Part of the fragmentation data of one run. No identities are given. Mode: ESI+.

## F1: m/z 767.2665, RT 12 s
mz = { 204.087, 138.055, 168.065, 388.107, 366.140, 694.232, 621.212, 756.241, 610.182, 186.075, 550.167, 694.737, 512.199, 622.207, 621.706, 757.254, 523.178, 305.071, 520.147, 758.246, 611.181, 389.107, 377.121, 450.154, 350.147, 695.239, 144.063, 448.129, 205.087, 767.266, 478.150, 695.738, 531.676, 367.147, 407.119, 594.184 };
intensity = { 1000, 377, 343, 318, 311, 290, 278, 238, 219, 206, 173, 134, 110, 109, 103, 102, 99, 91, 91, 91, 87, 86, 85, 82, 81, 81, 78, 75, 75, 74, 72, 72, 71, 67, 66, 61 };

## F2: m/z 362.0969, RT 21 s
mz = { 182.033, 191.038, 279.037, 261.029, 97.028, 201.006, 219.017, 170.995, 145.050, 200.042, 305.085, 85.027, 347.100, 213.007, 158.995, 127.037, 272.067, 321.051, 177.005, 195.023, 183.036, 170.034, 231.016, 91.041, 237.032, 207.018, 192.042, 297.048, 109.030, 140.024, 281.070, 203.050, 322.050, 140.986, 182.998, 189.008 };
intensity = { 1000, 936, 771, 728, 445, 442, 374, 356, 343, 240, 213, 174, 159, 148, 145, 143, 142, 138, 135, 129, 128, 128, 119, 114, 112, 101, 96, 93, 92, 92, 91, 90, 90, 88, 85, 84 };

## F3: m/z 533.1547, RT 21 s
mz = { 362.096, 353.092, 272.064, 191.038, 200.043, 281.069, 263.059, 182.033, 321.048, 279.035, 363.096, 261.028, 344.086, 363.062, 273.071, 332.087, 242.055, 161.028, 323.077, 127.038, 97.029, 251.056, 381.070, 170.031, 254.052, 176.037, 345.089, 115.038, 189.007, 405.075, 202.044 };
intensity = { 1000, 429, 412, 357, 355, 320, 198, 195, 151, 107, 105, 91, 87, 65, 52, 52, 43, 35, 33, 33, 32, 31, 30, 25, 25, 24, 23, 22, 22, 22, 21 };

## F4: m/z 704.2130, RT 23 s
mz = { 365.105, 362.096, 163.059, 366.108, 353.091, 325.113, 145.049, 363.100 };
intensity = { 1000, 264, 117, 60, 42, 36, 33, 24 };

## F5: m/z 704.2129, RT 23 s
mz = { 365.105, 362.097, 163.059, 366.109, 353.092, 325.113, 272.064, 145.049, 363.099 };
intensity = { 1000, 249, 126, 59, 45, 43, 30, 30, 20 };

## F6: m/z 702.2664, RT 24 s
mz = { 362.096, 163.060, 325.113, 353.093, 145.050, 365.104, 272.064, 363.100, 343.124, 127.039, 281.071, 263.058, 191.037, 164.066, 344.084, 200.041, 321.050, 97.028, 326.115, 85.029 };
intensity = { 1000, 445, 203, 177, 165, 129, 92, 58, 57, 54, 39, 37, 34, 29, 28, 25, 23, 22, 22, 21 };

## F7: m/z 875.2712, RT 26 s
mz = { 362.096, 533.153, 363.098, 353.093, 533.661, 364.093, 534.156 };
intensity = { 1000, 127, 70, 53, 51, 36, 21 };

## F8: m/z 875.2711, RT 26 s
mz = { 362.096, 533.155, 363.099, 353.093, 533.658 };
intensity = { 1000, 108, 81, 35, 31 };

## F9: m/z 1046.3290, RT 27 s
mz = { 362.097, 533.152, 365.106, 533.657, 363.098, 534.161, 163.061, 325.115, 343.121, 366.114, 360.150 };
intensity = { 1000, 429, 211, 178, 113, 68, 50, 48, 34, 30, 22 };

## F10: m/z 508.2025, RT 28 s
mz = { 120.081, 166.086, 365.107, 149.061, 121.081, 131.050, 264.068, 167.091, 103.053, 138.054, 107.048 };
intensity = { 1000, 798, 174, 70, 69, 41, 34, 34, 34, 30, 26 };

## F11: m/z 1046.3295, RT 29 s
mz = { 362.097, 533.155, 533.655, 365.107, 343.124, 363.101, 534.159, 163.063, 325.115, 534.656, 535.150 };
intensity = { 1000, 414, 212, 141, 69, 66, 53, 47, 46, 31, 20 };

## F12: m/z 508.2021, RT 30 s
mz = { 120.081, 166.086, 365.109, 131.049, 167.088, 121.087, 149.064, 103.057, 163.055, 191.035, 279.040, 127.036 };
intensity = { 1000, 823, 89, 72, 71, 69, 42, 28, 24, 23, 21, 20 };

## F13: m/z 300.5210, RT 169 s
mz = { 197.103, 214.127, 285.198, 215.134, 260.200, 149.013, 112.085, 168.969, 226.164, 127.090, 185.933, 247.096, 94.064, 169.141, 193.165, 169.165, 97.083, 198.105, 129.067, 177.968, 237.917, 214.222, 219.089, 191.037, 132.091, 172.105, 115.084, 291.068, 198.979, 211.154, 155.038, 229.037, 279.138, 252.910, 187.053, 180.073 };
intensity = { 1000, 360, 144, 125, 92, 90, 87, 85, 81, 78, 70, 67, 65, 65, 65, 64, 63, 60, 60, 59, 58, 57, 57, 56, 56, 55, 54, 54, 52, 52, 51, 51, 51, 50, 49, 47 };

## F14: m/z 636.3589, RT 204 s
mz = { 420.231, 448.232, 294.182, 110.072, 252.108, 420.731, 208.107, 393.210, 183.149, 322.176, 379.174, 588.349, 363.206, 627.350, 181.095, 205.120, 209.091, 334.188, 468.756, 365.221, 392.231, 211.144, 180.112, 469.261, 560.354, 545.288, 525.293, 421.234, 280.161, 363.711, 627.852, 449.235, 511.795, 415.254, 298.179, 628.349 };
intensity = { 1000, 738, 706, 673, 631, 599, 581, 564, 561, 547, 523, 495, 461, 426, 411, 405, 386, 351, 349, 302, 299, 273, 268, 260, 251, 238, 236, 225, 223, 221, 221, 200, 193, 191, 174, 162 };

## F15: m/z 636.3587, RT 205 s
mz = { 420.227, 110.071, 588.351, 183.150, 294.183, 448.232, 322.175, 205.118, 208.109, 420.729, 252.110, 363.211, 334.191, 393.217, 181.097, 209.093, 211.142, 421.236, 468.757, 415.255, 392.230, 627.354, 589.357, 169.133, 379.177, 365.217, 180.111, 630.370, 265.132, 560.358, 519.264, 489.282, 469.256, 111.077, 308.159, 627.852 };
intensity = { 1000, 657, 624, 597, 560, 557, 503, 498, 477, 475, 456, 418, 415, 410, 391, 376, 362, 345, 331, 324, 300, 296, 274, 257, 221, 207, 197, 188, 185, 182, 181, 175, 173, 167, 167, 164 };

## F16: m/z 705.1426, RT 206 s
mz = { 229.155, 644.011, 588.691, 359.180, 640.711, 230.156, 339.238, 131.145, 183.151, 681.057, 381.278, 499.900, 684.333, 84.046, 430.252, 227.100, 602.016, 157.102, 552.966, 385.699, 554.460, 129.063, 478.807, 377.247, 518.311, 140.078, 319.050, 366.184, 681.022, 552.274, 617.342, 405.244, 472.195, 422.936 };
intensity = { 1000, 192, 164, 79, 79, 78, 78, 76, 74, 74, 71, 71, 69, 69, 68, 68, 68, 65, 65, 63, 63, 58, 58, 58, 58, 56, 56, 56, 56, 55, 55, 54, 54, 54 };

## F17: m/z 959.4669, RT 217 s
mz = { 286.176, 183.149, 211.145, 287.180, 858.896, 189.124, 858.401, 385.246, 859.151, 143.118, 197.129, 858.656, 614.326, 858.701, 826.639, 199.073, 807.693, 858.460, 268.169 };
intensity = { 1000, 256, 230, 138, 61, 50, 47, 33, 33, 30, 27, 27, 25, 24, 24, 23, 22, 21, 20 };

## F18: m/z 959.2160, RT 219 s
mz = { 286.175, 287.178, 211.143, 183.150, 284.165, 788.383, 190.132, 858.887, 427.186, 112.092, 858.678, 288.177, 302.170, 233.971, 940.719, 115.088, 217.080, 197.129, 184.157, 908.914, 198.128, 830.633, 695.432, 463.240, 692.841, 888.176, 337.107, 817.028, 492.208, 606.778, 788.108, 830.123, 171.116, 240.175, 573.837, 861.061 };
intensity = { 1000, 159, 128, 119, 106, 70, 65, 58, 52, 50, 46, 45, 43, 40, 40, 39, 39, 37, 36, 36, 35, 35, 35, 34, 34, 34, 33, 33, 32, 32, 32, 32, 31, 31, 31, 31 };

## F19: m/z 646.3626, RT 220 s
mz = { 199.144, 226.118, 171.150, 227.103, 199.109, 197.128, 169.132, 340.186, 644.016, 248.160, 115.087, 198.123, 211.143, 310.217, 226.156, 411.225, 147.110, 200.138, 452.217, 261.094, 575.827, 471.227, 181.095, 423.233, 422.240, 294.215, 297.191, 130.088, 215.139, 201.122, 338.206, 129.101, 183.144, 209.092, 136.082, 576.329 };
intensity = { 1000, 795, 768, 767, 561, 484, 461, 448, 312, 301, 283, 278, 271, 255, 253, 241, 229, 215, 208, 194, 185, 159, 152, 150, 149, 149, 147, 146, 142, 137, 134, 134, 134, 134, 129, 125 };

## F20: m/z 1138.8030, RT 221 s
mz = { 286.177, 211.146, 287.183, 183.149, 233.169, 1042.496, 900.675, 984.969, 1009.727, 1092.293, 903.742, 202.099, 855.270, 943.214, 590.329, 1067.491, 1005.768, 1119.795, 1043.518, 197.129, 847.983, 1138.804, 790.687, 950.831, 1065.516, 967.489, 857.453, 980.464, 1038.354, 1007.251, 1013.977, 1014.233, 1120.301 };
intensity = { 1000, 336, 333, 329, 113, 103, 74, 68, 68, 66, 66, 65, 64, 64, 62, 62, 60, 60, 59, 58, 56, 56, 55, 55, 54, 53, 52, 51, 51, 51, 51, 51, 51 };

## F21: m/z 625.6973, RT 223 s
mz = { 623.032, 622.028, 624.037, 541.009, 540.001, 455.986, 477.991, 226.121, 478.994, 558.016, 393.969, 559.013, 443.293, 458.983, 476.994, 331.957, 291.938, 285.948, 290.930, 394.970 };
intensity = { 1000, 401, 164, 150, 104, 77, 77, 59, 50, 48, 47, 41, 31, 30, 30, 27, 25, 23, 23, 22 };

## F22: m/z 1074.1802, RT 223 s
mz = { 286.174, 287.179, 211.142, 183.149, 189.124, 902.072, 979.108, 979.778, 244.090, 979.454, 940.434, 775.328, 946.127, 386.253, 902.412, 401.234, 385.243, 903.884, 628.151, 687.422, 315.131, 489.853, 1011.492, 868.728, 190.128, 499.313, 1072.626, 888.372, 930.759, 839.842, 775.026, 288.178, 508.741, 686.440, 940.103, 240.093 };
intensity = { 1000, 226, 178, 112, 107, 105, 89, 84, 71, 70, 68, 63, 54, 52, 51, 50, 49, 49, 45, 45, 45, 43, 42, 42, 41, 41, 41, 40, 40, 40, 39, 39, 39, 38, 38, 38 };

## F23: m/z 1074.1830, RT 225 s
mz = { 286.173, 183.150, 211.143, 287.181, 212.156, 939.769, 315.131, 979.101, 978.788, 940.435, 868.697, 707.864, 685.851, 945.708, 979.473, 166.046, 197.127, 479.525, 752.382, 189.129, 385.245, 686.406, 585.226, 258.145, 171.147, 807.571, 953.364, 151.032, 732.428, 270.145, 887.068, 903.751, 444.698, 840.636, 285.165, 885.730 };
intensity = { 1000, 257, 211, 167, 117, 99, 94, 92, 86, 66, 64, 64, 62, 62, 60, 59, 58, 58, 57, 57, 57, 55, 54, 54, 53, 53, 53, 51, 50, 49, 48, 48, 47, 47, 46, 46 };

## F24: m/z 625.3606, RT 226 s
mz = { 622.028, 623.030, 540.004, 477.987, 558.025, 351.964, 541.009, 455.989, 478.995, 475.994, 415.970 };
intensity = { 1000, 333, 122, 49, 39, 30, 30, 26, 23, 23, 22 };

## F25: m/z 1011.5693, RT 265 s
mz = { 226.118, 268.166, 883.509, 770.419, 410.234, 566.333, 367.233, 169.132, 205.095, 340.164, 780.955, 884.504, 453.238, 169.095, 200.105, 640.310, 780.477, 771.420, 411.235, 975.557, 890.542, 115.087, 926.013, 692.373, 452.335, 621.872, 885.510, 454.255, 925.492, 318.172, 177.102, 776.466, 677.416, 480.330, 622.357, 830.480 };
intensity = { 1000, 789, 427, 386, 362, 352, 341, 330, 327, 315, 300, 287, 271, 269, 250, 217, 214, 210, 208, 203, 201, 166, 165, 164, 160, 158, 151, 149, 147, 141, 135, 135, 133, 130, 130, 130 };

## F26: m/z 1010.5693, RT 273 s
mz = { 325.189, 280.165, 396.224, 169.133, 230.113, 509.309, 197.128, 205.121, 862.478, 622.392, 426.236, 572.329, 573.332, 448.231, 298.175, 110.071, 183.151, 863.487, 136.075, 252.112, 729.405, 211.146, 427.242, 566.324, 470.273, 143.117, 408.225, 735.473, 171.114, 666.357, 623.397, 299.179, 513.787, 415.258, 679.411, 470.778 };
intensity = { 1000, 954, 953, 709, 685, 591, 544, 539, 529, 507, 450, 420, 413, 404, 383, 365, 330, 314, 307, 292, 288, 281, 279, 269, 262, 248, 243, 240, 237, 234, 228, 225, 220, 216, 212, 208 };

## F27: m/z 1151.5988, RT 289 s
mz = { 226.118, 211.143, 584.305, 245.130, 367.234, 566.331, 453.243, 318.143, 183.149, 340.162, 578.295, 244.162, 473.241, 268.165, 584.803, 942.497, 683.370, 282.182, 410.240, 344.196, 480.321, 889.545, 437.219, 776.472, 677.399, 136.074, 777.473, 465.214, 1120.566, 621.854, 460.223, 233.130, 169.095, 943.496, 198.121, 636.302 };
intensity = { 1000, 534, 495, 439, 437, 432, 425, 419, 408, 393, 389, 375, 358, 337, 328, 323, 315, 307, 300, 299, 283, 282, 269, 261, 251, 251, 233, 232, 220, 219, 218, 208, 206, 196, 194, 184 };

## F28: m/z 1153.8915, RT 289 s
mz = { 226.119, 584.310, 211.144, 410.242, 245.130, 453.244, 340.179, 340.163, 889.548, 183.149, 584.817, 318.144, 367.233, 566.331, 683.369, 268.162, 198.126, 776.466, 217.133, 244.165, 677.397, 788.440, 473.239, 169.134, 282.185, 1030.532, 579.296, 682.366, 578.291, 261.121, 465.214, 115.085, 169.097, 873.421, 437.218, 1143.615 };
intensity = { 1000, 630, 557, 556, 422, 398, 387, 358, 343, 337, 328, 322, 315, 311, 277, 264, 262, 256, 248, 236, 229, 227, 221, 206, 201, 199, 198, 198, 198, 195, 194, 193, 193, 193, 188, 183 };

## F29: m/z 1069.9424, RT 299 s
mz = { 226.117, 183.149, 211.145, 436.257, 198.124, 624.369, 598.301, 640.380, 169.133, 323.171, 327.166, 862.479, 511.287, 1060.622, 437.257, 354.175, 453.250, 533.307, 470.239, 753.443, 339.204, 552.311, 226.152, 426.235, 729.404, 309.156, 260.104, 632.383, 640.878, 697.373, 444.242, 1059.624, 257.126, 280.166, 245.130, 663.414 };
intensity = { 1000, 674, 493, 457, 392, 339, 316, 305, 304, 297, 287, 268, 253, 246, 242, 237, 221, 220, 219, 216, 214, 202, 202, 198, 196, 195, 193, 186, 186, 180, 175, 166, 163, 159, 156, 156 };

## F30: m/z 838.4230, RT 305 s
mz = { 226.118, 183.149, 211.143, 129.104, 354.175, 110.074, 245.127, 136.074, 226.154, 217.135, 282.185, 212.140, 323.173, 115.085, 436.248, 197.128, 268.165, 120.081, 294.183, 198.123, 410.238, 511.288, 697.373, 453.240, 184.149, 227.111, 339.230, 339.193, 169.096, 268.126, 208.111, 101.073, 340.165, 465.210, 183.110, 776.476 };
intensity = { 1000, 676, 441, 297, 289, 260, 208, 193, 186, 171, 167, 163, 152, 151, 146, 143, 140, 138, 138, 136, 133, 132, 130, 129, 129, 121, 121, 115, 112, 112, 110, 110, 104, 104, 101, 101 };

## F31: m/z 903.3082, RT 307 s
mz = { 226.118, 183.149, 211.144, 323.172, 507.217, 324.231, 354.181, 217.132, 452.281, 252.106, 233.132, 339.201, 598.300, 198.122, 565.318, 227.110, 184.152, 440.259, 169.096, 533.300, 260.105, 624.367, 687.381, 388.168, 101.070, 327.170, 511.285, 729.409, 771.428, 129.063, 862.461, 159.092, 268.174, 438.288, 538.652, 625.362 };
intensity = { 1000, 691, 628, 467, 316, 275, 244, 234, 231, 224, 224, 219, 203, 203, 187, 185, 184, 177, 174, 172, 169, 160, 151, 146, 145, 145, 142, 140, 140, 139, 139, 137, 137, 133, 133, 133 };

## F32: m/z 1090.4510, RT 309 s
mz = { 226.117, 183.148, 211.143, 268.128, 436.256, 399.224, 323.171, 354.181, 286.138, 381.211, 339.201, 624.375, 507.222, 227.123, 697.368, 511.289, 115.086, 226.153, 257.122, 169.132, 453.243, 245.128, 282.180, 408.256, 185.095, 410.241, 356.190, 110.073, 1060.623, 198.121, 325.219, 324.227, 440.251, 388.163, 946.524, 268.163 };
intensity = { 1000, 466, 411, 372, 306, 297, 292, 259, 222, 221, 207, 205, 193, 187, 179, 173, 172, 168, 167, 155, 152, 150, 147, 144, 141, 140, 139, 135, 134, 128, 127, 125, 122, 120, 120, 117 };

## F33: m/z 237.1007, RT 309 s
mz = { 237.099, 201.077, 219.091, 183.066, 131.001, 97.986, 192.919, 107.008, 128.949, 178.123, 117.013, 153.047, 179.134, 109.061, 149.011, 105.030, 221.086, 112.990 };
intensity = { 1000, 142, 139, 104, 79, 66, 62, 53, 53, 53, 44, 41, 40, 37, 35, 34, 32, 30 };

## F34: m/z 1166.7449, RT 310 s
mz = { 226.117, 183.149, 198.124, 323.169, 436.254, 211.147, 339.201, 453.243, 624.371, 598.297, 327.163, 226.153, 511.283, 663.410, 640.377, 1060.623, 507.218, 1143.652, 257.127, 448.228, 894.483, 956.304, 893.987, 533.305, 902.744, 325.187, 1016.580, 729.405, 889.500, 388.161, 862.476, 812.449, 212.139, 631.875, 129.103, 947.532 };
intensity = { 1000, 603, 482, 466, 455, 429, 391, 305, 292, 266, 262, 254, 248, 248, 247, 229, 220, 203, 202, 200, 196, 193, 193, 180, 177, 174, 172, 171, 170, 168, 168, 150, 149, 149, 149, 149 };

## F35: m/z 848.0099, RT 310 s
mz = { 226.117, 183.151, 200.137, 198.127, 211.144, 388.166, 260.104, 344.197, 226.155, 470.243, 136.073, 115.087, 110.068, 227.123, 437.257, 465.214, 635.791, 129.102, 215.139, 640.386, 324.229, 86.095, 341.187, 480.310, 337.146, 453.237, 676.442, 201.126, 294.175, 494.275, 252.109, 457.276, 488.296, 697.372, 408.249, 324.179 };
intensity = { 1000, 347, 273, 232, 221, 217, 196, 171, 168, 167, 166, 166, 163, 161, 160, 159, 159, 153, 152, 151, 147, 147, 140, 139, 134, 133, 126, 125, 125, 122, 118, 117, 116, 116, 115, 113 };

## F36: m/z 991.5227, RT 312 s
mz = { 226.118, 211.144, 183.150, 198.124, 436.254, 598.299, 227.122, 511.287, 323.171, 624.374, 354.177, 327.165, 217.134, 453.243, 226.156, 169.133, 115.084, 533.311, 440.246, 946.541, 339.206, 663.417, 697.360, 309.154, 340.201, 233.126, 640.379, 228.132, 640.884, 955.540, 268.127, 862.480, 438.309, 136.077, 729.411, 260.108 };
intensity = { 1000, 477, 366, 328, 227, 219, 214, 195, 190, 184, 171, 163, 155, 149, 146, 142, 141, 141, 131, 129, 129, 126, 125, 124, 123, 121, 120, 119, 114, 112, 111, 109, 109, 107, 105, 102 };

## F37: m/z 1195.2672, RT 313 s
mz = { 226.118, 268.128, 183.148, 436.251, 381.214, 399.224, 211.144, 286.137, 323.171, 511.287, 1143.647, 185.092, 354.180, 624.371, 598.300, 327.166, 470.246, 1059.619, 371.231, 382.214, 1144.656, 226.151, 507.221, 269.132, 400.224, 697.367, 205.117, 448.230, 625.378, 101.071, 230.115, 1060.600, 198.126, 339.205, 1060.923, 533.312 };
intensity = { 1000, 716, 491, 463, 435, 432, 422, 412, 303, 297, 282, 232, 232, 212, 208, 201, 194, 194, 180, 178, 176, 172, 171, 164, 153, 149, 149, 149, 148, 147, 134, 134, 133, 132, 131, 129 };

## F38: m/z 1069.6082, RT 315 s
mz = { 226.119, 183.149, 211.144, 511.285, 436.256, 697.373, 624.373, 323.173, 470.239, 227.116, 640.384, 426.236, 217.132, 946.549, 707.396, 367.237, 729.396, 484.794, 598.306, 101.071, 245.129, 903.267, 169.132, 631.383, 261.122, 327.208, 519.260, 493.276, 905.483, 453.251, 465.221, 632.373, 1059.627, 753.446, 327.167, 388.162 };
intensity = { 1000, 490, 483, 453, 409, 364, 344, 285, 253, 247, 245, 221, 199, 196, 192, 190, 189, 174, 172, 170, 170, 170, 165, 165, 164, 158, 151, 151, 149, 141, 140, 140, 139, 137, 135, 135 };

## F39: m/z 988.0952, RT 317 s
mz = { 226.119, 211.143, 183.146, 453.246, 624.368, 436.252, 227.119, 640.381, 240.097, 136.075, 356.194, 115.085, 905.492, 598.319, 511.282, 354.178, 205.117, 626.379, 198.122, 340.192, 697.365, 408.261, 169.132, 470.239, 226.156, 565.306, 863.483, 101.070, 410.240, 640.876, 340.166, 323.165, 753.451, 199.106, 483.294, 631.373 };
intensity = { 1000, 589, 323, 259, 223, 210, 195, 189, 188, 185, 183, 178, 178, 174, 174, 167, 165, 156, 149, 145, 143, 141, 139, 133, 132, 131, 130, 128, 128, 128, 125, 122, 122, 117, 117, 117 };

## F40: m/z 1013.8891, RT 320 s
mz = { 226.119, 183.151, 211.144, 436.260, 422.242, 624.361, 198.122, 115.092, 323.173, 268.158, 453.247, 685.327, 245.129, 169.096, 339.229, 437.225, 511.294, 104.050, 452.286, 227.122, 229.156, 324.176, 697.369, 473.246, 410.242, 169.134, 344.202, 365.205, 379.229, 862.474, 230.111, 698.376, 316.200, 479.265, 340.189, 519.271 };
intensity = { 1000, 483, 255, 214, 211, 211, 204, 203, 198, 179, 167, 167, 166, 165, 162, 159, 155, 154, 153, 149, 149, 145, 144, 143, 142, 129, 129, 128, 125, 124, 123, 123, 123, 120, 119, 118 };

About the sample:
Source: Homo sapiens
Acquired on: maXis
This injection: clinical group: healthy; method: positive ESI, C18 RP-UPLC, maXis Impact, 10 uL injection; extract: methanol-water (4:1); material: breast milk
Tags: breast milk, GNPS, SEED CMI
